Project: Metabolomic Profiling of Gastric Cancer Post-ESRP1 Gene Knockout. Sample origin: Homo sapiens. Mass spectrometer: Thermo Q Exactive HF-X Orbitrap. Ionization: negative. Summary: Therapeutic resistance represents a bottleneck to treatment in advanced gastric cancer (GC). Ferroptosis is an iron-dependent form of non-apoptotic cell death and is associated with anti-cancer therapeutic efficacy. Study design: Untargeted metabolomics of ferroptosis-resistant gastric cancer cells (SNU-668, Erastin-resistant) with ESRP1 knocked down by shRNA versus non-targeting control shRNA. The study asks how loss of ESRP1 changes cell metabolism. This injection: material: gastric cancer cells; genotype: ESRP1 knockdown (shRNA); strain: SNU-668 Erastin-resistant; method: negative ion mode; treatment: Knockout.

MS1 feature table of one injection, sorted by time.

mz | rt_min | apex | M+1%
211.9704 | 0.46 | 8.6e5 | -
110.0714 | 0.46 | 8.5e5 | -
302.7932 | 0.46 | 8.4e5 | -
444.6869 | 0.46 | 7.9e5 | -
328.8040 | 0.46 | 7.6e5 | -
364.7459 | 0.46 | 7.5e5 | -
242.7901 | 0.46 | 7.2e5 | -
382.7333 | 0.46 | 7.0e5 | -
358.7075 | 0.46 | 6.7e5 | -
155.0587 | 0.46 | 6.7e5 | -
344.7306 | 0.46 | 6.6e5 | -
182.8339 | 0.46 | 6.6e5 | -
288.7692 | 0.46 | 6.5e5 | -
386.7280 | 0.46 | 6.4e5 | -
72.0080 | 0.46 | 6.2e5 | -
422.7043 | 0.46 | 6.2e5 | -
370.7538 | 0.46 | 5.9e5 | -
360.7045 | 0.46 | 5.9e5 | -
342.7336 | 0.46 | 5.7e5 | -
436.6813 | 0.46 | 5.4e5 | -
428.7122 | 0.46 | 4.9e5 | -
184.8311 | 0.46 | 4.8e5 | -
378.7228 | 0.46 | 4.7e5 | -
352.7826 | 0.46 | 4.3e5 | -
504.6898 | 0.46 | 4.0e5 | -
240.7929 | 0.46 | 4.0e5 | -
152.8829 | 0.47 | 3.5e6 | -
188.0671 | 0.47 | 3.5e6 | -
113.0346 | 0.47 | 3.4e6 | -
189.9883 | 0.47 | 2.8e6 | -
286.8193 | 0.47 | 2.5e6 | -
288.8165 | 0.47 | 2.4e6 | -
191.0668 | 0.47 | 2.3e6 | -
218.0778 | 0.47 | 2.2e6 | -
176.0089 | 0.47 | 2.1e6 | -
203.0200 | 0.47 | 2.1e6 | -
114.0186 | 0.47 | 2.0e6 | -
167.0221 | 0.47 | 2.0e6 | -
127.0503 | 0.47 | 1.8e6 | -
282.7779 | 0.47 | 1.4e6 | -
344.7777 | 0.47 | 1.3e6 | -
362.7489 | 0.47 | 1.3e6 | -
230.8576 | 0.47 | 1.2e6 | -
154.8800 | 0.47 | 1.2e6 | -
190.0383 | 0.47 | 1.0e6 | -
209.0807 | 0.47 | 9.1e5 | -
275.9939 | 0.47 | 8.6e5 | -
409.8819 | 0.47 | 7.3e5 | -
205.0170 | 0.47 | 6.7e5 | -
274.8396 | 0.47 | 6.4e5 | -
191.9855 | 0.47 | 6.4e5 | -
212.8390 | 0.47 | 6.3e5 | -
406.7302 | 0.47 | 5.9e5 | -
176.0426 | 0.47 | 5.5e5 | -
181.9655 | 0.47 | 5.5e5 | -
237.0912 | 0.47 | 5.5e5 | -
169.0192 | 0.47 | 5.1e5 | -
199.9670 | 0.47 | 5.0e5 | -
413.9239 | 0.47 | 5.0e5 | -
273.9711 | 0.47 | 4.7e5 | -
393.9077 | 0.47 | 4.7e5 | -
128.8912 | 0.47 | 4.6e5 | -
306.7879 | 0.47 | 4.1e5 | -
349.9263 | 0.47 | 4.1e5 | -
350.7861 | 0.47 | 4.0e5 | -
232.8549 | 0.47 | 3.8e5 | -
286.9703 | 0.47 | 3.7e5 | -
246.9635 | 0.47 | 3.3e5 | -
272.7952 | 0.47 | 3.2e5 | -
376.7255 | 0.47 | 2.9e5 | -
292.0722 | 0.47 | 3.2e6 | -
168.8355 | 0.47 | 3.0e6 | -
202.0828 | 0.47 | 2.9e6 | -
164.8353 | 0.47 | 2.9e6 | -
232.0936 | 0.47 | 2.8e6 | -
199.8044 | 0.47 | 2.5e6 | -
135.8939 | 0.47 | 2.4e6 | -
206.0011 | 0.47 | 2.2e6 | -
275.0540 | 0.47 | 2.1e6 | -
225.9861 | 0.47 | 2.1e6 | -
172.8293 | 0.47 | 2.1e6 | -
241.9601 | 0.47 | 1.7e6 | -
181.0379 | 0.47 | 1.6e6 | -
219.9780 | 0.47 | 1.2e6 | -
219.0618 | 0.47 | 1.1e6 | -
246.0729 | 0.47 | 1.0e6 | -
181.0710 | 0.47 | 1.0e6 | -
395.9524 | 0.47 | 9.9e5 | -
294.0692 | 0.47 | 9.6e5 | -
122.9843 | 0.47 | 9.6e5 | -
346.9914 | 0.47 | 9.0e5 | -
152.9950 | 0.47 | 8.8e5 | -
115.0027 | 0.47 | 7.7e5 | -
299.9187 | 0.47 | 6.8e5 | -
283.9450 | 0.47 | 6.3e5 | -
469.8847 | 0.47 | 6.2e5 | -
189.0511 | 0.47 | 6.1e5 | -
158.8459 | 0.47 | 6.0e5 | -
397.9494 | 0.47 | 6.0e5 | -
471.8819 | 0.47 | 5.9e5 | -
272.0073 | 0.47 | 5.7e5 | -
183.0350 | 0.47 | 5.6e5 | -
453.9113 | 0.47 | 5.5e5 | -
457.9528 | 0.47 | 5.4e5 | -
243.9574 | 0.47 | 5.1e5 | -
277.9910 | 0.47 | 5.1e5 | -
332.7979 | 0.47 | 5.1e5 | -
78.9714 | 0.47 | 4.9e5 | -
418.7103 | 0.47 | 4.7e5 | -
316.9807 | 0.47 | 4.6e5 | -
265.0207 | 0.47 | 4.6e5 | -
132.9225 | 0.47 | 4.2e5 | -
482.7077 | 0.47 | 3.4e5 | -
353.9682 | 0.47 | 3.3e5 | -
527.8432 | 0.47 | 3.1e5 | -
187.0372 | 0.48 | 3.6e6 | -
445.0525 | 0.48 | 3.4e6 | -
266.0046 | 0.48 | 3.4e6 | -
565.0468 | 0.48 | 2.6e6 | 23
205.0825 | 0.48 | 2.4e6 | -
229.0116 | 0.48 | 2.2e6 | -
212.0617 | 0.48 | 2.2e6 | -
232.0467 | 0.48 | 2.1e6 | -
354.0722 | 0.48 | 1.8e6 | -
300.0487 | 0.48 | 1.6e6 | -
287.9870 | 0.48 | 1.5e6 | -
155.8647 | 0.48 | 1.5e6 | -
244.0226 | 0.48 | 1.3e6 | -
259.1047 | 0.48 | 1.3e6 | -
189.0343 | 0.48 | 1.3e6 | -
272.0653 | 0.48 | 1.3e6 | -
132.8992 | 0.48 | 8.9e5 | -
361.9191 | 0.48 | 8.8e5 | -
227.9832 | 0.48 | 7.9e5 | -
303.9604 | 0.48 | 7.5e5 | -
294.0471 | 0.48 | 7.4e5 | -
345.9449 | 0.48 | 7.4e5 | -
234.0437 | 0.48 | 7.0e5 | -
119.9460 | 0.48 | 6.8e5 | -
137.8909 | 0.48 | 6.7e5 | -
281.9786 | 0.48 | 6.3e5 | -
250.8604 | 0.48 | 5.6e5 | -
301.9158 | 0.48 | 5.1e5 | -
587.0291 | 0.48 | 5.0e5 | -
430.7568 | 0.48 | 4.1e5 | -
419.8775 | 0.48 | 3.9e5 | -
628.0553 | 0.49 | 3.4e6 | -
172.8986 | 0.49 | 2.7e6 | -
120.0115 | 0.49 | 2.4e6 | -
523.0759 | 0.49 | 1.4e6 | -
644.0292 | 0.49 | 1.2e6 | -
579.0259 | 0.49 | 8.9e5 | -
216.0985 | 0.49 | 8.7e5 | -
686.0146 | 0.49 | 6.9e5 | -
247.0565 | 0.49 | 6.8e5 | -
402.9945 | 0.49 | 3.8e5 | -
362.9653 | 0.49 | 3.1e5 | -
142.9742 | 0.50 | 2.5e6 | -
233.0776 | 0.50 | 2.1e6 | -
366.0568 | 0.50 | 1.5e6 | -
343.9945 | 0.50 | 1.2e6 | -
253.1305 | 0.50 | 8.2e5 | -
246.1093 | 0.50 | 8.1e5 | -
428.0261 | 0.50 | 6.3e5 | -
170.0457 | 0.50 | 4.9e5 | -
244.8347 | 0.50 | 4.6e5 | -
203.0668 | 0.51 | 2.0e6 | -
260.0887 | 0.51 | 1.5e6 | -
321.2061 | 0.51 | 1.2e6 | -
159.0767 | 0.51 | 1.1e6 | -
219.0982 | 0.51 | 8.9e5 | -
387.1630 | 0.51 | 6.1e5 | -
155.0454 | 0.51 | 5.1e5 | -
290.0992 | 0.51 | 4.6e5 | -
273.1204 | 0.51 | 4.2e5 | -
262.1043 | 0.51 | 3.8e5 | -
322.0443 | 0.51 | 3.1e6 | -
347.0746 | 0.51 | 2.4e6 | -
540.0528 | 0.51 | 2.3e6 | -
189.0875 | 0.51 | 1.5e6 | -
613.1395 | 0.51 | 1.2e6 | -
274.1045 | 0.51 | 9.6e5 | -
247.0934 | 0.51 | 8.9e5 | -
177.0333 | 0.51 | 8.7e5 | -
266.0702 | 0.51 | 8.5e5 | -
208.0723 | 0.51 | 8.3e5 | -
261.0728 | 0.51 | 8.3e5 | -
349.0716 | 0.51 | 7.4e5 | -
331.1257 | 0.51 | 7.3e5 | -
132.0115 | 0.51 | 6.7e5 | -
114.0550 | 0.51 | 6.4e5 | -
205.8392 | 0.51 | 4.7e5 | -
466.0139 | 0.51 | 4.5e5 | -
207.8362 | 0.51 | 3.3e5 | -
173.0924 | 0.52 | 2.1e6 | -
380.9869 | 0.52 | 1.9e6 | -
199.0372 | 0.52 | 1.2e6 | -
211.0008 | 0.52 | 1.0e6 | -
404.0139 | 0.52 | 1.0e6 | -
442.9868 | 0.52 | 9.6e5 | -
322.1140 | 0.52 | 9.4e5 | -
384.0323 | 0.52 | 8.5e5 | -
347.0401 | 0.52 | 7.4e5 | -
420.0086 | 0.52 | 6.6e5 | -
230.1143 | 0.52 | 6.4e5 | -
244.1300 | 0.52 | 6.2e5 | -
203.1032 | 0.52 | 5.8e5 | -
720.0595 | 0.52 | 5.3e5 | -
229.0480 | 0.52 | 5.3e5 | -
289.0677 | 0.53 | 1.2e6 | -
134.0463 | 0.53 | 9.0e5 | -
386.0166 | 0.53 | 7.9e5 | -
217.1189 | 0.53 | 7.6e5 | -
231.0983 | 0.53 | 5.7e5 | -
306.8351 | 0.53 | 3.9e5 | -
332.8455 | 0.54 | 2.0e6 | -
173.0042 | 0.54 | 1.9e6 | -
270.8455 | 0.54 | 1.9e6 | -
92.0243 | 0.54 | 1.9e6 | -
110.0237 | 0.54 | 1.9e6 | -
228.8605 | 0.54 | 1.7e6 | -
350.8163 | 0.54 | 1.5e6 | -
330.8007 | 0.54 | 1.2e6 | -
406.7778 | 0.54 | 9.9e5 | -
222.9153 | 0.54 | 9.2e5 | -
288.9222 | 0.54 | 9.1e5 | -
290.8137 | 0.54 | 9.0e5 | -
348.7719 | 0.54 | 8.8e5 | -
286.9250 | 0.54 | 8.4e5 | -
420.7075 | 0.54 | 7.3e5 | -
390.8042 | 0.54 | 7.2e5 | -
136.0273 | 0.54 | 6.8e5 | -
138.9138 | 0.54 | 6.8e5 | -
140.0344 | 0.54 | 6.1e5 | -
187.1081 | 0.54 | 5.5e5 | -
366.7903 | 0.54 | 5.5e5 | -
424.7182 | 0.54 | 5.0e5 | -
152.0344 | 0.54 | 4.8e5 | -
402.7362 | 0.54 | 4.7e5 | -
466.7330 | 0.54 | 4.4e5 | -
372.7982 | 0.54 | 4.2e5 | -
272.8505 | 0.54 | 3.8e5 | -
280.8742 | 0.54 | 3.5e5 | -
354.9578 | 0.54 | 3.2e5 | -
214.8835 | 0.55 | 3.1e6 | -
136.9167 | 0.55 | 1.9e6 | -
290.8610 | 0.55 | 1.9e6 | -
283.0683 | 0.55 | 1.7e6 | -
408.7745 | 0.55 | 1.3e6 | -
197.9699 | 0.55 | 1.2e6 | -
364.7932 | 0.55 | 9.0e5 | -
108.0193 | 0.55 | 8.9e5 | -
337.9941 | 0.55 | 8.7e5 | -
404.7333 | 0.55 | 8.5e5 | -
192.9892 | 0.55 | 6.3e5 | -
238.0250 | 0.55 | 6.3e5 | -
392.8008 | 0.55 | 6.2e5 | -
372.1042 | 0.55 | 5.3e5 | -
334.0073 | 0.55 | 4.9e5 | -
312.7955 | 0.55 | 4.2e5 | -
488.7154 | 0.55 | 4.2e5 | -
354.8273 | 0.55 | 4.0e5 | -
302.1008 | 0.55 | 3.8e5 | -
220.8707 | 0.55 | 3.2e5 | -
272.8427 | 0.55 | 2.0e6 | -
348.8194 | 0.55 | 1.9e6 | -
334.8421 | 0.55 | 1.1e6 | -
424.7490 | 0.55 | 8.6e5 | -
256.8763 | 0.55 | 7.5e5 | -
422.7518 | 0.55 | 6.9e5 | -
397.9494 | 0.55 | 6.4e5 | -
251.0049 | 0.55 | 5.9e5 | -
428.7598 | 0.55 | 5.5e5 | -
412.8166 | 0.55 | 5.3e5 | -
470.7752 | 0.55 | 4.0e5 | -
410.7719 | 0.55 | 3.9e5 | -
410.8194 | 0.56 | 1.4e6 | -
394.8453 | 0.56 | 1.3e6 | -
411.9266 | 0.56 | 7.2e5 | -
399.9935 | 0.56 | 6.0e5 | -
132.0008 | 0.56 | 3.7e5 | -
188.9995 | 0.56 | 3.5e5 | -
147.0290 | 0.57 | 2.1e6 | -
352.8609 | 0.57 | 1.9e6 | -
276.8839 | 0.57 | 1.7e6 | -
251.9889 | 0.57 | 1.4e6 | -
259.9705 | 0.57 | 1.2e6 | -
252.9050 | 0.57 | 9.3e5 | -
298.0695 | 0.57 | 9.1e5 | -
185.9933 | 0.57 | 9.0e5 | -
200.0559 | 0.57 | 9.0e5 | -
448.0168 | 0.57 | 8.4e5 | -
292.8582 | 0.57 | 8.4e5 | -
219.0384 | 0.57 | 8.2e5 | -
456.8455 | 0.57 | 8.1e5 | -
188.0558 | 0.57 | 7.2e5 | -
472.8192 | 0.57 | 7.1e5 | -
408.9912 | 0.57 | 7.1e5 | -
199.0718 | 0.57 | 6.7e5 | -
187.0717 | 0.57 | 6.4e5 | -
316.0118 | 0.57 | 6.3e5 | -
116.0342 | 0.57 | 5.8e5 | -
72.9920 | 0.57 | 5.4e5 | -
80.9622 | 0.57 | 5.2e5 | -
450.8378 | 0.57 | 5.1e5 | -
245.1138 | 0.57 | 4.4e5 | -
396.8423 | 0.57 | 4.3e5 | -
378.9807 | 0.57 | 4.1e5 | -
352.8135 | 0.57 | 3.8e5 | -
219.0618 | 0.57 | 3.5e5 | -
119.0339 | 0.57 | 3.4e5 | -
136.8907 | 0.58 | 3.4e6 | -
130.0500 | 0.58 | 2.9e6 | -
198.9173 | 0.58 | 2.4e6 | -
98.9728 | 0.58 | 1.6e6 | -
354.0721 | 0.58 | 1.4e6 | -
342.0436 | 0.58 | 1.4e6 | -
318.8766 | 0.58 | 9.9e5 | -
293.9996 | 0.58 | 9.0e5 | -
290.0364 | 0.58 | 8.9e5 | -
404.0527 | 0.58 | 8.4e5 | -
237.9884 | 0.58 | 7.4e5 | -
152.0224 | 0.58 | 7.0e5 | -
158.9246 | 0.58 | 6.6e5 | -
247.9939 | 0.58 | 6.3e5 | -
378.0120 | 0.58 | 6.2e5 | -
129.0184 | 0.58 | 6.0e5 | -
112.0393 | 0.58 | 5.5e5 | -
473.9264 | 0.58 | 5.4e5 | -
463.9908 | 0.58 | 5.4e5 | -
428.0566 | 0.58 | 5.3e5 | -
519.9525 | 0.58 | 5.1e5 | -
387.0320 | 0.58 | 5.1e5 | -
206.0488 | 0.58 | 5.0e5 | -
137.8909 | 0.58 | 4.7e5 | -
248.8634 | 0.58 | 4.6e5 | -
444.0312 | 0.58 | 3.0e5 | -
336.8871 | 0.59 | 3.7e6 | -
87.0077 | 0.59 | 3.6e6 | -
126.9971 | 0.59 | 3.5e6 | -
314.9052 | 0.59 | 2.9e6 | -
341.0386 | 0.59 | 2.6e6 | -
272.0896 | 0.59 | 2.0e6 | -
302.0515 | 0.59 | 1.5e6 | -
303.0832 | 0.59 | 1.5e6 | -
191.0191 | 0.59 | 1.4e6 | -
135.8938 | 0.59 | 1.4e6 | -
252.9729 | 0.59 | 1.3e6 | -
344.0321 | 0.59 | 1.3e6 | -
426.0354 | 0.59 | 1.1e6 | -
164.0111 | 0.59 | 8.1e5 | -
312.9731 | 0.59 | 6.2e5 | -
468.7777 | 0.59 | 5.9e5 | -
315.9811 | 0.59 | 5.8e5 | -
288.1198 | 0.59 | 5.2e5 | -
285.0726 | 0.59 | 5.2e5 | -
230.0069 | 0.59 | 4.5e5 | -
75.0077 | 0.59 | 4.4e5 | -
358.0179 | 0.59 | 4.1e5 | -
153.8677 | 0.59 | 2.2e6 | -
155.8647 | 0.59 | 1.6e6 | -
365.0499 | 0.59 | 1.4e6 | -
180.0659 | 0.59 | 1.3e6 | -
190.9722 | 0.59 | 1.2e6 | -
330.8789 | 0.59 | 9.4e5 | -
240.0510 | 0.59 | 6.6e5 | -
292.9234 | 0.59 | 6.2e5 | -
231.0315 | 0.59 | 5.8e5 | -
523.0754 | 0.59 | 4.7e5 | -
387.0094 | 0.59 | 4.2e5 | -
184.9850 | 0.59 | 3.5e5 | -
291.0833 | 0.59 | 3.4e5 | -
234.9001 | 0.59 | 3.2e5 | -
116.0706 | 0.60 | 2.7e6 | -
726.0320 | 0.60 | 1.0e6 | -
587.0288 | 0.60 | 7.8e5 | -
686.0135 | 0.60 | 6.7e5 | -
160.0607 | 0.60 | 6.1e5 | -
628.0552 | 0.61 | 2.7e6 | 26
402.9941 | 0.61 | 1.6e6 | -
343.9944 | 0.61 | 1.1e6 | -
338.9882 | 0.61 | 7.4e5 | -
685.0053 | 0.61 | 4.3e5 | -
286.7722 | 0.61 | 2.9e5 | -
164.8353 | 0.62 | 2.1e6 | -
98.9548 | 0.62 | 7.8e5 | -
748.0137 | 0.62 | 7.3e5 | -
266.9418 | 0.62 | 7.3e5 | -
206.9382 | 0.62 | 3.8e5 | -
184.9436 | 0.63 | 6.1e5 | -
193.8149 | 0.63 | 5.2e5 | -
158.8459 | 0.63 | 4.8e5 | -
204.9411 | 0.63 | 4.5e5 | -
134.8641 | 0.63 | 3.5e5 | -
742.0061 | 0.63 | 3.1e5 | -
172.8297 | 0.63 | 3.0e5 | -
154.9179 | 0.63 | 7.5e5 | -
121.0285 | 0.63 | 3.7e5 | -
201.8015 | 0.64 | 1.0e6 | -
701.9873 | 0.64 | 4.5e5 | -
